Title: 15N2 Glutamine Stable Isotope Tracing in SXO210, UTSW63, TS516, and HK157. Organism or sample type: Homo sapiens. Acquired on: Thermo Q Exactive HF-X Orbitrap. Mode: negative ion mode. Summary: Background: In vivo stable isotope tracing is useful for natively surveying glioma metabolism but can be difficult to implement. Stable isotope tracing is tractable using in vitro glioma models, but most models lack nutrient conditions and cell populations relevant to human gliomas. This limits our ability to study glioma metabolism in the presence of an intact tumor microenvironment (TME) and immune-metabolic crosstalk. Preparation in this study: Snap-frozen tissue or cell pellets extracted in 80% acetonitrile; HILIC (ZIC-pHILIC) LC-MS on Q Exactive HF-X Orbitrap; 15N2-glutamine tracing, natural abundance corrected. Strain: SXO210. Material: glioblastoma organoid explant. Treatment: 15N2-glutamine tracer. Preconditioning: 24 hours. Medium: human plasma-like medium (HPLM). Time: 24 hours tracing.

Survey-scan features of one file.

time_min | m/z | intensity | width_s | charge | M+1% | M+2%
13.05 | 225.249 | 1.1e5 | 9 | - | - | -
13.05 | 150.002 | 5.6e4 | 55 | - | - | -
13.05 | 194.947 | 4.9e4 | 7 | - | - | -
13.05 | 113.061 | 4.3e4 | 5 | - | - | -
13.07 | 194.910 | 1.4e5 | 49 | - | - | -
13.07 | 169.098 | 9.9e4 | 88 | - | - | -
13.07 | 456.857 | 7.3e4 | 15 | - | - | -
13.07 | 194.956 | 6.2e4 | 25 | - | - | -
13.07 | 180.088 | 5.3e4 | 9 | - | - | -
13.07 | 136.040 | 4.3e4 | 16 | - | - | -
13.08 | 98.025 | 1.8e5 | 96 | - | - | -
13.08 | 121.026 | 1.8e5 | 6 | - | - | -
13.08 | 201.025 | 1.7e5 | 126 | - | - | -
13.08 | 163.062 | 1.1e5 | 15 | - | - | -
13.08 | 235.953 | 8.2e4 | 65 | - | - | -
13.08 | 370.869 | 7.8e4 | 8 | - | - | -
13.08 | 121.038 | 7.2e4 | 23 | - | - | -
13.08 | 154.950 | 6.5e4 | 15 | - | - | -
13.08 | 274.948 | 4.4e4 | 24 | - | - | -
13.08 | 123.020 | 4.4e4 | 21 | - | - | -
13.10 | 210.931 | 1.8e5 | 125 | - | - | -
13.10 | 154.966 | 7.0e4 | 37 | - | - | -
13.10 | 164.995 | 6.7e4 | 10 | - | - | -
13.10 | 163.051 | 4.8e4 | 10 | - | - | -
13.10 | 288.909 | 4.6e4 | 35 | - | - | -
13.10 | 156.067 | 4.1e4 | 8 | - | - | -
13.12 | 143.071 | 1.7e5 | 118 | - | - | -
13.12 | 79.957 | 5.7e4 | 39 | - | - | -
13.12 | 195.909 | 4.2e4 | 13 | - | - | -
13.14 | 119.011 | 1.5e5 | 39 | - | - | -
13.14 | 153.030 | 7.0e4 | 7 | - | - | -
13.14 | 147.030 | 7.0e4 | 29 | - | - | -
13.14 | 352.925 | 5.7e4 | 6 | - | - | -
13.14 | 167.058 | 4.8e4 | 16 | - | - | -
13.14 | 139.975 | 4.6e4 | 46 | - | - | -
13.14 | 488.905 | 4.4e4 | 8 | - | - | -
13.14 | 131.071 | 4.0e4 | 20 | - | - | -
13.14 | 337.898 | 3.9e4 | 21 | - | - | -
13.14 | 384.893 | 3.9e4 | 12 | - | - | -
13.14 | 237.871 | 3.8e4 | 36 | - | - | -
13.16 | 165.025 | 4.8e5 | 13 | 1 | 16 | -
13.16 | 119.060 | 1.1e5 | 13 | - | - | -
13.16 | 166.018 | 9.6e4 | 33 | - | - | -
13.16 | 139.007 | 8.2e4 | 15 | - | - | -
13.16 | 191.056 | 7.2e4 | 24 | - | - | -
13.16 | 194.957 | 5.1e4 | 9 | - | - | -
13.16 | 434.928 | 4.8e4 | 6 | - | - | -
13.16 | 323.038 | 4.0e4 | 27 | - | - | -
13.18 | 94.993 | 4.7e5 | 43 | - | - | -
13.18 | 74.025 | 2.5e5 | 6 | - | - | -
13.18 | 76.970 | 2.0e5 | 33 | - | - | -
13.18 | 242.176 | 9.4e4 | 46 | - | - | -
13.18 | 96.977 | 8.1e4 | 17 | - | - | -
13.18 | 163.004 | 7.5e4 | 15 | - | - | -
13.18 | 174.962 | 6.2e4 | 90 | - | - | -
13.18 | 238.870 | 6.1e4 | 7 | - | - | -
13.18 | 215.067 | 5.3e4 | 49 | - | - | -
13.18 | 185.155 | 4.5e4 | 10 | - | - | -
13.18 | 556.869 | 4.5e4 | 28 | - | - | -
13.18 | 173.000 | 3.9e4 | 17 | - | - | -
13.18 | 314.928 | 3.7e4 | 10 | - | - | -
13.20 | 196.976 | 9.4e4 | 12 | - | - | -
13.20 | 123.056 | 7.5e4 | 13 | - | - | -
13.20 | 187.097 | 7.4e4 | 31 | - | - | -
13.20 | 251.947 | 5.8e4 | 29 | - | - | -
13.20 | 302.890 | 5.7e4 | 13 | - | - | -
13.20 | 164.463 | 5.2e4 | 13 | - | - | -
13.20 | 282.207 | 4.8e4 | 6 | - | - | -
13.20 | 84.009 | 4.8e4 | 8 | - | - | -
13.20 | 209.934 | 4.1e4 | 10 | - | - | -
13.22 | 124.007 | 2.0e5 | 96 | - | - | -
13.22 | 177.040 | 6.2e4 | 22 | - | - | -
13.22 | 225.062 | 5.2e4 | 18 | - | - | -
13.24 | 87.009 | 3.9e5 | 94 | - | - | -
13.24 | 114.056 | 7.7e4 | 139 | - | - | -
13.24 | 418.902 | 6.4e4 | 23 | - | - | -
13.26 | 74.025 | 2.5e5 | 79 | - | - | -
13.26 | 96.960 | 1.6e5 | 53 | - | - | -
13.26 | 140.035 | 6.1e4 | 36 | - | - | -
13.26 | 124.004 | 6.0e4 | 83 | - | - | -
13.26 | 275.935 | 5.2e4 | 12 | - | - | -
13.26 | 118.009 | 4.3e4 | 9 | - | - | -
13.28 | 119.059 | 1.4e5 | 10 | - | - | -
13.28 | 119.032 | 1.2e5 | 6 | - | - | -
13.28 | 224.165 | 6.8e4 | 21 | - | - | -
13.28 | 137.035 | 6.5e4 | 50 | - | - | -
13.28 | 176.895 | 5.0e4 | 9 | - | - | -
13.28 | 550.861 | 4.4e4 | 15 | - | - | -
13.28 | 143.021 | 3.8e4 | 29 | - | - | -
13.30 | 164.011 | 1.7e5 | 51 | - | - | -
13.30 | 121.038 | 9.8e4 | 6 | - | - | -
13.30 | 238.108 | 7.4e4 | 17 | - | - | -
13.30 | 112.040 | 6.2e4 | 55 | - | - | -
13.30 | 90.010 | 5.9e4 | 9 | - | - | -
13.30 | 300.490 | 5.6e4 | 95 | - | - | -
13.30 | 78.919 | 4.1e4 | 17 | - | - | -
13.32 | 154.960 | 2.4e5 | 80 | - | - | -
13.32 | 83.025 | 8.5e4 | 7 | - | - | -
13.32 | 185.118 | 7.4e4 | 10 | - | - | -
13.32 | 154.966 | 6.2e4 | 20 | - | - | -
13.32 | 71.014 | 5.9e4 | 21 | - | - | -
13.32 | 165.579 | 5.8e4 | 33 | - | - | -
13.32 | 428.838 | 4.8e4 | 14 | - | - | -
13.34 | 99.009 | 7.9e4 | 10 | - | - | -
13.34 | 233.155 | 7.4e4 | 29 | - | - | -
13.34 | 313.053 | 5.2e4 | 12 | - | - | -
13.34 | 136.948 | 4.2e4 | 24 | - | - | -
13.34 | 115.015 | 4.2e4 | 20 | - | - | -
13.34 | 136.040 | 4.0e4 | 6 | - | - | -
13.35 | 326.188 | 8.0e4 | 10 | - | - | -
13.35 | 121.019 | 5.4e4 | 61 | - | - | -
13.35 | 118.969 | 3.7e4 | 13 | - | - | -
13.37 | 77.040 | 2.5e5 | 31 | - | - | -
13.37 | 155.947 | 8.7e4 | 36 | - | - | -
13.37 | 197.958 | 4.5e4 | 18 | - | - | -
13.37 | 156.030 | 4.2e4 | 10 | - | - | -
13.39 | 191.056 | 6.4e4 | 10 | - | - | -
13.39 | 269.249 | 5.2e4 | 27 | - | - | -
13.39 | 248.057 | 4.8e4 | 8 | - | - | -
13.39 | 258.975 | 4.6e4 | 7 | - | - | -
13.39 | 141.055 | 3.8e4 | 12 | - | - | -
13.41 | 94.993 | 4.3e5 | 18 | - | - | -
13.41 | 127.001 | 6.3e4 | 45 | - | - | -
13.41 | 145.087 | 4.2e4 | 12 | - | - | -
13.41 | 164.462 | 3.9e4 | 7 | - | - | -
13.41 | 103.957 | 3.7e4 | 10 | - | - | -
13.43 | 121.005 | 3.7e5 | 14 | - | - | -
13.43 | 119.011 | 1.7e5 | 20 | - | - | -
13.43 | 121.040 | 4.8e4 | 25 | - | - | -
13.43 | 168.050 | 4.2e4 | 7 | - | - | -
13.45 | 167.026 | 3.3e5 | 95 | - | - | -
13.45 | 95.980 | 1.1e5 | 28 | - | - | -
13.45 | 194.855 | 4.7e4 | 31 | - | - | -
13.45 | 261.073 | 4.3e4 | 10 | - | - | -
13.45 | 212.979 | 4.1e4 | 14 | - | - | -
13.45 | 194.946 | 3.6e4 | 28 | - | - | -
13.45 | 119.041 | 3.6e4 | 13 | - | - | -
13.47 | 281.248 | 5.7e4 | 16 | - | - | -
13.47 | 164.035 | 4.9e4 | 14 | - | - | -
13.47 | 299.026 | 4.7e4 | 8 | - | - | -
13.49 | 121.054 | 3.0e5 | 8 | - | - | -
13.49 | 128.038 | 4.3e4 | 21 | - | - | -
13.49 | 380.905 | 3.9e4 | 7 | - | - | -
13.51 | 165.008 | 2.4e5 | 13 | - | - | -
13.51 | 572.843 | 1.0e5 | 22 | - | - | -
13.51 | 352.105 | 6.6e4 | 18 | - | - | -
13.51 | 362.906 | 4.7e4 | 15 | - | - | -
13.51 | 255.238 | 4.5e4 | 7 | - | - | -
13.51 | 138.007 | 4.3e4 | 5 | - | - | -
13.51 | 199.134 | 4.0e4 | 14 | - | - | -
13.51 | 83.025 | 3.8e4 | 8 | - | - | -
13.53 | 225.251 | 1.8e5 | 13 | - | - | -
13.53 | 225.004 | 7.6e4 | 12 | - | - | -
13.53 | 166.026 | 7.0e4 | 14 | - | - | -
13.53 | 99.009 | 6.4e4 | 12 | - | - | -
13.53 | 177.040 | 5.9e4 | 13 | - | - | -
13.53 | 165.099 | 5.0e4 | 20 | - | - | -
13.53 | 112.052 | 5.0e4 | 28 | - | - | -
13.53 | 203.023 | 4.6e4 | 12 | - | - | -
13.53 | 113.036 | 4.3e4 | 13 | - | - | -
13.53 | 157.062 | 4.0e4 | 10 | - | - | -
13.55 | 490.840 | 5.9e4 | 18 | - | - | -
13.55 | 269.212 | 5.1e4 | 12 | - | - | -
13.55 | 120.021 | 4.8e4 | 17 | - | - | -
13.55 | 162.020 | 4.8e4 | 12 | - | - | -
13.55 | 221.066 | 4.0e4 | 16 | - | - | -
13.55 | 237.091 | 3.7e4 | 9 | - | - | -
13.57 | 155.004 | 2.5e5 | 75 | - | - | -
13.57 | 194.910 | 9.7e4 | 25 | - | - | -
13.57 | 196.983 | 9.3e4 | 16 | - | - | -
13.57 | 286.916 | 6.7e4 | 33 | - | - | -
13.57 | 165.897 | 6.4e4 | 22 | - | - | -
13.57 | 313.053 | 6.1e4 | 10 | - | - | -
13.57 | 159.030 | 4.2e4 | 10 | - | - | -
13.59 | 165.031 | 3.3e5 | 43 | - | - | -
13.59 | 410.928 | 5.1e4 | 32 | - | - | -
13.59 | 360.932 | 4.1e4 | 7 | - | - | -
13.59 | 282.958 | 4.0e4 | 9 | - | - | -
13.59 | 259.921 | 3.7e4 | 17 | - | - | -
13.60 | 119.059 | 1.3e5 | 5 | - | - | -
13.60 | 470.895 | 8.3e4 | 32 | - | - | -
13.60 | 156.944 | 5.8e4 | 37 | - | - | -
13.60 | 194.956 | 5.5e4 | 31 | - | - | -
13.60 | 298.931 | 5.0e4 | 15 | - | - | -
13.60 | 156.066 | 4.6e4 | 23 | - | - | -
13.60 | 238.870 | 4.2e4 | 17 | - | - | -
13.60 | 101.080 | 3.9e4 | 20 | - | - | -
13.60 | 174.040 | 3.8e4 | 14 | - | - | -
13.60 | 286.954 | 3.7e4 | 9 | - | - | -
13.62 | 116.934 | 1.6e5 | 57 | - | - | -
13.62 | 389.891 | 5.3e4 | 37 | - | - | -
13.62 | 97.029 | 4.4e4 | 33 | - | - | -
13.64 | 121.025 | 1.7e5 | 8 | - | - | -
13.64 | 137.035 | 5.3e4 | 17 | - | - | -
13.64 | 87.047 | 4.0e4 | 16 | - | - | -
13.66 | 125.900 | 1.9e5 | 106 | - | - | -
13.66 | 154.014 | 6.5e4 | 52 | - | - | -
13.66 | 254.882 | 4.6e4 | 8 | - | - | -
13.66 | 137.005 | 4.3e4 | 8 | - | - | -
13.66 | 125.024 | 4.1e4 | 8 | - | - | -
